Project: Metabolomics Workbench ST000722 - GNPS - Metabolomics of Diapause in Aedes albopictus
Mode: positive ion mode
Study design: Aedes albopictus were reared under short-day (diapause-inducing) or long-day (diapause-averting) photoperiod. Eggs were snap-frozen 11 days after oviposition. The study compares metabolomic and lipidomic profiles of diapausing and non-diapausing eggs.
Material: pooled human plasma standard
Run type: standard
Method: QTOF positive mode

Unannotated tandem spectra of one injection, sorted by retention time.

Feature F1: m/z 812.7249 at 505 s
> 184.0720 15
> 264.2668 19
> 602.6167 2
> 614.6189 13
> 616.6373 2
> 632.6312 47
> 650.6462 7
> 794.6855 100

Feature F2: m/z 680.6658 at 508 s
> 59.0623 11
> 369.3521 3
> 381.2994 14
> 383.3142 11
> 409.3285 2
> 435.3511 2
> 439.2006 3
> 463.3795 7
> 491.4131 3
> 495.2645 20
> 519.4429 6
> 547.4669 2
> 551.3266 23
> 575.5039 3
> 603.5345 4
> 604.6033 4
> 607.3892 31
> 663.4520 100
> 680.6625 87

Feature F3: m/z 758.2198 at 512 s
> 147.0668 2
> 184.0733 7
> 207.0324 1
> 221.0846 4
> 266.9999 1
> 281.0517 16
> 295.1013 1
> 326.9677 2
> 341.0165 9
> 355.0689 6
> 369.1270 1
> 415.0373 6
> 429.0883 10
> 503.1080 15
> 741.1996 1
> 758.2208 100

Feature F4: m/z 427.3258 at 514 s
> 162.9451 11
> 165.0925 4
> 222.0328 13
> 418.3040 6
> 418.3247 18
> 427.3258 100

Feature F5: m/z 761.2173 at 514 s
> 184.0729 11
> 185.0763 1
> 221.0814 1
> 281.0516 4
> 282.0519 3
> 283.0511 3
> 284.0507 2
> 342.0159 1
> 343.0143 1
> 356.0709 2
> 357.0638 1
> 358.0743 1
> 416.0365 1
> 417.0383 2
> 430.0906 2
> 431.0897 2
> 432.0843 2
> 503.1028 1
> 504.1046 2
> 505.0986 3
> 506.1021 4
> 761.2195 100

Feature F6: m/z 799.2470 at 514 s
> 59.0619 5
> 119.0266 2
> 149.0240 2
> 167.0322 3
> 184.0724 49
> 185.0715 2
> 261.2128 2
> 391.2880 5
> 392.2887 3
> 521.4402 3
> 543.4478 2
> 545.4593 4
> 760.5739 3
> 760.6078 4
> 778.5888 3
> 781.6677 2
> 782.5481 6
> 782.5913 5
> 797.0823 7
> 799.2459 100

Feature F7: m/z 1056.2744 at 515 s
> 223.0612 1
> 266.9983 1
> 281.0514 3
> 297.0806 1
> 341.0176 4
> 355.0701 12
> 371.1011 17
> 415.0345 1
> 429.0872 8
> 445.1193 12
> 503.1073 2
> 519.1375 3
> 593.1536 1
> 1052.8982 1
> 1056.2776 100

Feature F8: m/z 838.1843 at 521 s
> 184.0723 2
> 654.6090 69
> 655.6183 40
> 778.6056 100
> 779.6107 93
> 780.5572 3
> 838.1812 10

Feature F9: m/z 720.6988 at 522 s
> 59.0635 4
> 135.1163 2
> 161.1308 3
> 175.1456 2
> 184.0730 8
> 201.1295 2
> 233.2256 2
> 243.2147 4
> 259.2468 2
> 317.2086 7
> 335.2171 7
> 335.2364 4
> 369.3514 100
> 370.3488 3
> 579.5358 23
> 619.6406 4
> 685.5929 4
> 703.4858 10
> 703.5533 7
> 703.5793 5
> 720.6991 50

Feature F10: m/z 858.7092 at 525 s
> 184.0702 3
> 521.4600 6
> 523.4728 2
> 545.4772 3
> 547.4708 3
> 559.4440 2
> 561.4475 7
> 563.4656 4
> 573.4849 3
> 587.4606 3
> 587.4851 3
> 601.5094 2
> 603.5426 2
> 613.4749 2
> 615.4869 2
> 775.5470 3
> 793.5446 2
> 815.6930 3
> 823.6771 20
> 838.6874 2
> 841.6908 11
> 858.7065 100

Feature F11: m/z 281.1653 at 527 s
> 121.0278 3
> 122.0320 5
> 123.0311 4
> 149.0233 51
> 150.0259 66
> 151.0279 100
> 206.0895 13
> 207.0917 24
> 281.1657 27

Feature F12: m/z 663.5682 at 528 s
> 250.2495 2
> 262.2516 14
> 263.2562 13
> 290.2817 2
> 327.0765 3
> 369.3523 14
> 383.1411 6
> 439.2006 17
> 477.4419 2
> 495.2634 74
> 551.3242 84
> 607.3857 100
> 607.4440 3
> 627.6191 6
> 645.5508 3
> 645.5729 2
> 645.6353 87
> 663.5595 56

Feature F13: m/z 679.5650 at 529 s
> 59.0629 3
> 135.1158 2
> 147.1163 3
> 149.1277 2
> 229.1952 3
> 243.2178 3
> 247.2402 3
> 257.2320 2
> 273.2573 4
> 293.2090 32
> 311.2181 12
> 369.3516 100
> 370.3559 4
> 371.3551 2
> 581.5571 4
> 644.5781 4
> 661.6594 9
> 662.4519 4
> 679.5715 62

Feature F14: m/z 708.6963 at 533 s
> 59.0627 15
> 263.2375 3
> 264.2698 2
> 409.3296 22
> 411.3457 51
> 435.3455 21
> 437.3635 8
> 463.3750 22
> 465.3954 3
> 491.4055 21
> 493.4198 2
> 519.4410 17
> 521.4581 5
> 547.4713 15
> 575.5038 24
> 603.5327 7
> 632.6381 6
> 650.6477 2
> 690.6780 1
> 691.6033 2
> 706.4296 1
> 708.6907 100

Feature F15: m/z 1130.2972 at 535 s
> 223.0626 1
> 266.9982 1
> 281.0509 3
> 297.0819 1
> 341.0174 4
> 355.0687 12
> 371.1002 17
> 415.0344 1
> 429.0867 9
> 445.1183 12
> 503.1069 2
> 519.1315 3
> 1130.2926 100

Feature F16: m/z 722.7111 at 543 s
> 59.0625 15
> 88.1123 3
> 369.3524 7
> 370.3596 2
> 398.2773 3
> 423.3549 3
> 425.3622 14
> 451.3799 3
> 463.3781 3
> 477.3962 4
> 491.4145 3
> 505.4221 4
> 519.4489 3
> 533.4634 2
> 547.4752 3
> 561.4962 2
> 575.5031 3
> 646.6515 4
> 704.6932 5
> 705.5018 4
> 705.5643 2
> 722.7110 100

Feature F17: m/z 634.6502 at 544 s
> 266.2826 13
> 268.2968 2
> 284.2981 2
> 335.2682 1
> 368.3899 5
> 616.6376 20
> 617.3977 1
> 617.4303 2
> 632.6372 1
> 634.6434 100

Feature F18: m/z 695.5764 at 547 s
> 147.1146 1
> 149.1319 1
> 161.1331 2
> 175.1466 1
> 243.2083 1
> 257.2217 1
> 327.2313 4
> 367.3320 1
> 369.3500 43
> 370.3583 1
> 407.3027 1
> 580.5370 32
> 660.6117 1
> 695.5755 100

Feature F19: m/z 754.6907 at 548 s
> 88.1125 16
> 89.1169 1
> 102.1269 1
> 184.0729 1
> 236.2356 1
> 264.2718 1
> 369.3452 2
> 467.4112 2
> 474.4827 1
> 481.3943 3
> 495.4306 4
> 495.4537 2
> 523.4717 25
> 551.5029 12
> 613.5746 1
> 653.6523 1
> 686.6273 1
> 694.4673 1
> 695.5103 1
> 718.7265 1
> 736.6417 1
> 754.6808 100

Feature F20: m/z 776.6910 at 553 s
> 88.0771 5
> 88.1131 53
> 119.0258 3
> 184.0718 13
> 348.2877 5
> 360.3559 10
> 369.3483 6
> 476.4009 5
> 477.3732 10
> 478.3976 3
> 503.3643 3
> 503.3852 3
> 549.4905 11
> 577.5156 39
> 640.6281 100
> 658.6481 5
> 675.6605 17
> 716.5446 6
> 759.6292 6
> 759.7237 14
> 759.7531 16
> 774.1715 5

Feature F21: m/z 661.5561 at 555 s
> 147.1169 3
> 161.1321 2
> 175.1478 3
> 177.1268 2
> 215.1840 3
> 219.1743 3
> 275.2008 5
> 279.2855 2
> 287.2727 2
> 292.2992 6
> 293.2110 20
> 293.3019 5
> 369.3504 100
> 643.6432 20
> 661.5514 33

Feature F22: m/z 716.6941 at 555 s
> 58.8880 1
> 59.0622 23
> 165.0941 2
> 166.0939 1
> 282.2811 1
> 369.3548 1
> 370.3577 1
> 500.4120 1
> 575.5176 2
> 599.4997 1
> 601.5331 1
> 609.2506 1
> 699.5840 2
> 699.6069 2
> 714.3652 1
> 714.3942 1
> 716.6879 100

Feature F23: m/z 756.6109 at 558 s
> 184.0743 6
> 264.2716 1
> 337.2427 13
> 338.2359 1
> 355.2660 1
> 360.3567 1
> 397.3050 2
> 636.5339 1
> 696.5325 1
> 696.5876 27
> 697.5051 1
> 756.6043 100

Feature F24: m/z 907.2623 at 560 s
> 147.0656 1
> 184.0726 2
> 207.0320 1
> 221.0838 3
> 222.0850 1
> 266.9991 1
> 281.0509 3
> 282.0525 1
> 295.1023 1
> 341.0179 3
> 342.0186 2
> 355.0698 8
> 356.0689 6
> 415.0373 1
> 416.0365 1
> 429.0889 10
> 430.0899 9
> 503.1050 1
> 504.1097 1
> 652.1469 1
> 890.2350 1
> 907.2603 100

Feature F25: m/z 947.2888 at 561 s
> 59.0630 3
> 664.4952 1
> 947.2867 100

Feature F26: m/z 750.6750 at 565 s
> 88.1130 27
> 451.3766 2
> 453.3947 8
> 463.3813 1
> 465.3937 1
> 477.3943 5
> 479.4074 1
> 491.4093 3
> 505.4261 1
> 519.4457 1
> 533.4589 1
> 547.4715 1
> 549.4841 1
> 561.4894 3
> 563.5047 1
> 575.5016 5
> 589.5175 1
> 732.7172 1
> 733.6241 1
> 748.2805 1
> 750.6713 100

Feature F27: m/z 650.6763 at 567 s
> 252.2719 1
> 264.2714 4
> 268.2977 4
> 282.2782 2
> 282.3152 11
> 286.3136 1
> 296.3312 5
> 300.3343 1
> 314.3415 1
> 354.3735 4
> 368.3898 9
> 382.4108 1
> 563.3977 2
> 590.5758 1
> 604.6165 1
> 614.5863 1
> 632.6636 35
> 633.6460 3
> 633.6750 4
> 650.6805 100

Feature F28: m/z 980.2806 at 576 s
> 147.0658 1
> 207.0323 1
> 221.0842 5
> 266.9996 1
> 281.0512 10
> 295.1025 2
> 341.0175 5
> 355.0701 11
> 369.1219 1
> 400.9828 1
> 415.0383 3
> 429.0888 17
> 489.0545 1
> 503.1082 14
> 725.1605 1
> 963.2500 4
> 977.1457 1
> 980.2767 100

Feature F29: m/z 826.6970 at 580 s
> 161.1327 5
> 184.0721 7
> 501.3955 2
> 525.3877 13
> 525.4252 2
> 527.4048 37
> 529.4264 10
> 542.4996 3
> 577.5276 3
> 603.5306 100
> 757.5898 3
> 767.5738 6
> 808.5974 3

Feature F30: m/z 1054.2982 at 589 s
> 147.0648 1
> 207.0312 2
> 221.0837 7
> 266.9978 1
> 281.0508 12
> 295.1027 4
> 326.9650 1
> 341.0172 5
> 355.0695 24
> 369.1202 3
> 400.9852 1
> 415.0366 4
> 429.0881 16
> 489.0557 1
> 503.1064 15
> 577.1243 5
> 799.1836 1
> 1021.2393 1
> 1037.2692 7
> 1050.9233 2
> 1054.2946 100

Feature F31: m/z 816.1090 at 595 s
> 86.0972 3
> 124.9996 4
> 184.0728 100
> 185.0754 5
> 281.0493 3
> 355.0672 9
> 495.4341 5
> 504.1152 3
> 516.5141 7
> 517.4249 6
> 519.4490 4
> 543.4541 5
> 575.5093 8
> 577.5098 8
> 577.5299 13
> 758.5658 4
> 782.5623 7
> 798.5428 3
> 798.5947 3
> 799.6620 5
> 813.0945 3
> 814.1110 2

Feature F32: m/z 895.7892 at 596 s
> 287.2369 7
> 311.2565 6
> 337.2730 10
> 548.4747 7
> 573.4888 54
> 574.4918 94
> 575.5038 29
> 576.5080 48
> 595.4702 11
> 596.4746 23
> 597.4879 35
> 598.4915 70
> 599.5040 27
> 600.5071 52
> 601.5176 9
> 602.5234 18
> 621.4854 8
> 622.4908 16
> 623.5046 16
> 624.5065 35
> 860.7200 12
> 878.7328 100

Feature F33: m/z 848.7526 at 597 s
> 547.4630 2
> 548.4714 5
> 549.4750 11
> 550.4799 11
> 551.4847 8
> 552.5001 3
> 553.4957 1
> 572.4817 1
> 573.4789 1
> 574.4870 2
> 575.4913 4
> 576.4929 3
> 577.5026 2
> 600.5125 1
> 601.5135 4
> 602.5120 7
> 603.5181 5
> 604.5208 1
> 605.5275 1
> 813.7164 1
> 831.7226 11
> 848.7509 100

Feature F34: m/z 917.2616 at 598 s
> 88.1121 8
> 281.0529 12
> 341.0187 9
> 355.0689 29
> 356.0687 15
> 357.0654 10
> 371.1029 27
> 372.1064 14
> 373.1008 9
> 429.0909 10
> 430.0905 8
> 445.1260 10
> 602.5154 8
> 603.5310 21
> 604.5379 56
> 605.5396 73
> 606.5472 21
> 615.4996 7
> 617.5097 13
> 899.7732 18
> 900.7522 8
> 917.2660 100

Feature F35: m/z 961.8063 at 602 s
> 59.0624 4
> 876.7115 14
> 876.7654 1
> 901.6714 2
> 901.7233 10
> 901.7917 1
> 903.7079 2
> 903.7396 5
> 925.7197 4
> 926.8058 2
> 944.6853 1
> 944.7960 1
> 961.7973 100

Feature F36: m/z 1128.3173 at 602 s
> 147.0645 1
> 207.0318 2
> 221.0841 8
> 266.9987 1
> 281.0512 9
> 295.1033 4
> 341.0183 5
> 355.0699 21
> 369.1217 3
> 400.9814 1
> 415.0359 3
> 429.0889 24
> 489.0543 1
> 503.1080 10
> 577.1255 4
> 651.1427 2
> 873.1989 1
> 1095.2506 1
> 1111.2939 9
> 1124.7073 2
> 1128.3160 100

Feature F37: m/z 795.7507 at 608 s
> 493.4254 7
> 494.4256 14
> 495.4406 48
> 496.4450 76
> 521.4567 55
> 522.4602 100
> 523.4700 19
> 524.4745 38
> 549.4853 21
> 550.4907 58
> 551.5039 8
> 552.5060 18
> 577.5222 22
> 578.5225 63
> 580.5375 3
> 605.5486 2
> 606.5562 9
> 778.6974 4
> 793.1946 3

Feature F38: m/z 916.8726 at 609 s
> 88.1132 100
> 601.5180 18
> 603.5325 41
> 605.5506 3
> 617.5132 3
> 899.7682 7
> 913.9092 4

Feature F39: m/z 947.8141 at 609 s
> 203.1790 6
> 269.2265 6
> 287.2368 6
> 311.2372 5
> 339.2858 16
> 340.2921 7
> 599.5016 7
> 600.5042 12
> 601.5176 50
> 602.5226 81
> 623.5032 7
> 624.5068 12
> 625.5190 49
> 626.5223 100
> 628.5375 8
> 647.5029 13
> 648.5085 32
> 649.5166 8
> 650.5219 20
> 674.5229 11
> 930.7644 59
> 944.7536 4

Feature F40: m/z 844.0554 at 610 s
> 184.0719 70
> 415.3564 8
> 509.4598 21
> 523.4760 52
> 543.4341 29
> 545.4447 26
> 547.4647 26
> 547.4779 26
> 547.4985 13
> 549.5067 9
> 564.4356 9
> 571.4677 75
> 573.4647 9
> 575.5080 18
> 577.3989 23
> 577.4294 18
> 577.5073 100
> 599.4984 9
> 809.7115 11
> 825.7323 16
> 825.8262 24
> 827.6904 38

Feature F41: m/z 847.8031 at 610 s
> 263.2369 7
> 264.2398 3
> 313.2734 4
> 547.4713 51
> 548.4744 72
> 549.4863 75
> 550.4888 100
> 551.5016 12
> 552.5078 21
> 573.4870 66
> 574.4904 95
> 575.5019 55
> 576.5051 84
> 577.5199 6
> 578.5223 12
> 601.5189 41
> 602.5222 78
> 603.5341 3
> 604.5370 8
> 812.7240 12
> 830.7321 48
> 845.0578 7

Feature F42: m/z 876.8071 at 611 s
> 264.2389 3
> 573.4864 2
> 574.4902 8
> 575.4962 25
> 576.5033 52
> 577.5088 88
> 578.5137 100
> 579.5165 62
> 580.5283 5
> 581.5302 3
> 599.4980 4
> 600.5045 14
> 601.5112 43
> 602.5142 64
> 603.5187 57
> 604.5256 22
> 605.5299 13
> 841.7480 7
> 858.7596 4
> 859.7578 73
> 873.9921 3

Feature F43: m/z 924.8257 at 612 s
> 287.2348 8
> 288.2404 7
> 339.2855 10
> 340.2904 8
> 575.5029 8
> 576.5057 23
> 577.5091 21
> 601.5149 36
> 602.5225 97
> 603.5262 100
> 604.5386 22
> 605.5396 22
> 623.5015 11
> 624.5053 35
> 625.5101 54
> 626.5223 39
> 627.5255 47
> 650.5179 18
> 651.5245 24
> 889.7555 8
> 907.7676 96
> 921.8416 7

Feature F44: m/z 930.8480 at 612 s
> 74.0980 2
> 75.0987 1
> 88.1144 1
> 102.1281 18
> 575.5029 1
> 601.5154 1
> 602.5193 1
> 648.6165 1
> 648.6458 1
> 912.8208 1
> 912.8732 1
> 913.7242 1
> 913.7482 1
> 913.8308 1
> 913.8795 1
> 927.7896 1
> 930.8422 100

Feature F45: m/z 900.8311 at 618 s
> 339.2860 5
> 340.2929 5
> 575.5005 9
> 576.5052 19
> 577.5120 27
> 578.5211 30
> 579.5250 29
> 598.4877 11
> 599.4997 32
> 600.5057 69
> 601.5108 93
> 602.5214 75
> 603.5254 89
> 604.5371 36
> 605.5399 39
> 625.5179 6
> 626.5217 25
> 627.5252 32
> 629.5388 4
> 865.7555 15
> 883.7653 100
> 897.9150 7

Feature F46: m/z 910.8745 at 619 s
> 262.2524 8
> 264.2688 7
> 269.2284 4
> 287.2376 6
> 563.5025 42
> 565.5186 24
> 577.5217 8
> 589.5181 75
> 591.5345 30
> 606.6154 4
> 611.5036 18
> 612.6079 13
> 613.5193 15
> 614.6229 4
> 623.5028 29
> 625.5168 11
> 630.6192 22
> 637.5176 15
> 651.5370 6
> 828.7155 16
> 892.8471 100
> 893.7540 45

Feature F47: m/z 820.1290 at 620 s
> 184.0646 7
> 519.4314 11
> 520.5530 17
> 521.4369 51
> 521.4617 85
> 523.4723 100
> 523.5037 11
> 547.4471 29
> 547.4825 41
> 549.4926 52
> 551.5040 41
> 551.5291 17
> 575.4636 24
> 575.5077 79
> 577.5206 42
> 802.8034 21
> 802.8203 7
> 803.7014 14
> 818.1221 28
> 820.1398 7

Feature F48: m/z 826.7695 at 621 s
> 184.0738 1
> 523.4704 4
> 524.4744 6
> 525.4788 9
> 526.4807 10
> 527.4866 5
> 549.4855 4
> 550.4926 4
> 551.4956 12
> 552.5021 15
> 553.5001 12
> 554.5148 3
> 555.5147 1
> 577.5207 4
> 578.5190 2
> 579.5199 6
> 580.5283 7
> 581.5238 6
> 609.5543 1
> 808.5715 1
> 809.7431 1
> 826.7639 100

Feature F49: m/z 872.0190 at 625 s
> 262.2487 11
> 263.2446 9
> 265.2673 9
> 549.4823 12
> 551.5035 50
> 571.4798 19
> 573.4725 18
> 573.4913 25
> 574.4891 19
> 575.4994 100
> 576.5148 18
> 577.5054 13
> 577.5333 13
> 598.4745 9
> 599.5067 95
> 600.4839 15
> 600.5197 21
> 600.5886 9
> 601.5146 38
> 784.5753 26
> 854.7305 43
> 854.7708 18

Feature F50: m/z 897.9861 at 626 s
> 264.2656 17
> 265.2711 15
> 551.5006 58
> 575.4902 14
> 576.5048 43
> 577.5160 100
> 597.4912 21
> 599.5055 76
> 600.4891 19
> 600.5187 26
> 601.5168 32
> 602.5228 13
> 617.6235 22
> 623.5195 19
> 624.4970 20
> 624.5272 34
> 625.5149 49
> 652.5850 12
> 879.7504 34
> 880.7527 53
> 881.7469 21
> 881.7825 13

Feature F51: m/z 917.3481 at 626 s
> 611.8788 12
> 612.8842 85
> 613.8911 60
> 614.8923 7
> 917.3441 100

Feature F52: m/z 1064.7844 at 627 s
> 184.0732 5
> 221.0848 1
> 281.0548 4
> 282.0465 2
> 341.0136 3
> 342.0129 3
> 355.0715 13
> 356.0684 3
> 357.0748 3
> 371.1047 9
> 372.0981 7
> 429.0867 4
> 431.0856 1
> 445.1275 9
> 446.1258 2
> 503.1044 3
> 504.1108 2
> 519.1340 2
> 906.7383 3
> 906.7580 15
> 906.8037 4
> 1064.7982 100

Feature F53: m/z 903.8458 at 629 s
> 340.2911 3
> 576.5051 2
> 577.5118 5
> 578.5189 10
> 579.5237 11
> 580.5289 7
> 599.5007 3
> 600.5058 12
> 601.5114 35
> 602.5197 64
> 603.5255 91
> 604.5311 100
> 605.5405 68
> 606.5441 59
> 607.5564 8
> 608.5595 6
> 628.5356 6
> 629.5396 14
> 630.5443 15
> 868.7707 8
> 886.7850 57
> 900.9310 4

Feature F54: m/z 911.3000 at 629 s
> 537.4806 2
> 538.5080 1
> 564.5192 1
> 603.5143 1
> 605.8239 1
> 606.8465 15
> 607.8535 18
> 608.8614 18
> 609.8643 10
> 610.8765 7
> 611.8792 8
> 612.8782 3
> 612.9108 3
> 613.8938 2
> 625.5266 2
> 632.6494 1
> 637.5316 2
> 652.5493 1
> 829.6796 1
> 893.8868 1
> 905.7543 7
> 911.3080 100

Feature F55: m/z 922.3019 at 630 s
> 88.1124 1
> 576.5179 1
> 577.5011 1
> 577.5281 1
> 578.5240 1
> 601.5129 1
> 614.8878 1
> 615.8832 1
> 615.9166 1
> 616.8976 2
> 617.9015 2
> 623.5063 1
> 623.5311 1
> 625.5029 1
> 625.5292 1
> 633.8708 1
> 649.5140 1
> 905.8008 1
> 922.2983 100

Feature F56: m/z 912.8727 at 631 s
> 203.1807 3
> 264.2678 15
> 269.2239 4
> 287.2366 6
> 565.5204 17
> 589.5246 4
> 591.5333 68
> 593.5462 5
> 599.4997 9
> 609.8613 4
> 611.5057 6
> 613.5208 20
> 614.6242 18
> 615.5328 12
> 625.5188 17
> 627.5322 6
> 630.6210 14
> 632.6351 45
> 639.5383 7
> 830.7336 3
> 894.8633 100
> 895.7788 23

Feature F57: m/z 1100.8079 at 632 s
> 266.9924 6
> 281.0515 6
> 297.0806 3
> 341.0204 7
> 355.0718 20
> 356.0755 4
> 371.1003 21
> 372.0934 2
> 372.1092 4
> 429.0764 4
> 429.0933 10
> 430.0820 4
> 431.0902 2
> 445.1230 17
> 446.1315 4
> 503.0892 1
> 503.1139 2
> 519.1533 1
> 551.4980 2
> 824.7972 1
> 1056.7458 7
> 1100.8147 100

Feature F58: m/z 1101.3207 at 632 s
> 221.0828 2
> 223.0632 2
> 267.0005 3
> 267.9976 3
> 281.0502 10
> 341.0156 8
> 355.0690 24
> 356.0754 5
> 371.1005 26
> 372.1038 6
> 415.0573 2
> 429.0938 13
> 430.0898 6
> 431.0849 4
> 445.1230 14
> 446.1131 3
> 446.1422 2
> 503.0926 2
> 503.1122 4
> 504.0956 3
> 519.1312 3
> 1101.3112 100

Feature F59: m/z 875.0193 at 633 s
> 263.2365 3
> 313.2745 3
> 551.5012 6
> 573.4896 5
> 575.5021 98
> 576.5049 3
> 577.5185 92
> 579.5330 4
> 601.5184 100
> 602.5200 2
> 603.5304 12
> 839.7490 2
> 857.7549 16

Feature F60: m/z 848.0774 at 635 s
> 547.4631 22
> 548.5560 17
> 549.4879 76
> 549.5082 8
> 549.5319 25
> 550.4772 21
> 550.4951 33
> 551.5016 50
> 565.5165 15
> 573.4818 11
> 574.4996 33
> 574.5436 11
> 575.4991 100
> 575.5369 17
> 576.4853 24
> 576.5123 21
> 577.5112 36
> 591.5256 20
> 602.5298 56
> 760.5602 20
> 760.5829 16
> 830.8315 19

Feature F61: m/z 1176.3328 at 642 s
> 221.0819 2
> 267.0008 2
> 281.0535 5
> 282.0522 3
> 341.0175 6
> 355.0733 16
> 356.0735 4
> 357.0610 3
> 371.1033 14
> 372.1030 5
> 373.0983 2
> 415.0263 2
> 429.0907 10
> 430.0834 4
> 431.0831 4
> 445.1211 9
> 446.1214 4
> 447.1204 2
> 503.1008 2
> 519.1203 2
> 907.7714 6
> 1176.3333 100

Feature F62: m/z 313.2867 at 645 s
> 65.0400 2
> 83.0851 3
> 91.0542 66
> 121.0240 3
> 121.0349 8
> 131.0845 6
> 147.1198 8
> 149.0222 100
> 149.1331 3
> 205.0847 29
> 281.2481 14
> 313.2913 58

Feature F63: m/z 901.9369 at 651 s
> 265.2549 3
> 577.5248 10
> 578.5256 3
> 579.5238 9
> 580.5462 3
> 599.5075 6
> 600.4896 4
> 600.5095 8
> 601.5172 49
> 602.5246 100
> 602.6143 2
> 603.5319 32
> 604.5366 57
> 605.5490 10
> 606.5466 3
> 628.5301 4
> 866.7563 4
> 884.7780 28
> 884.8486 3
> 898.9510 3
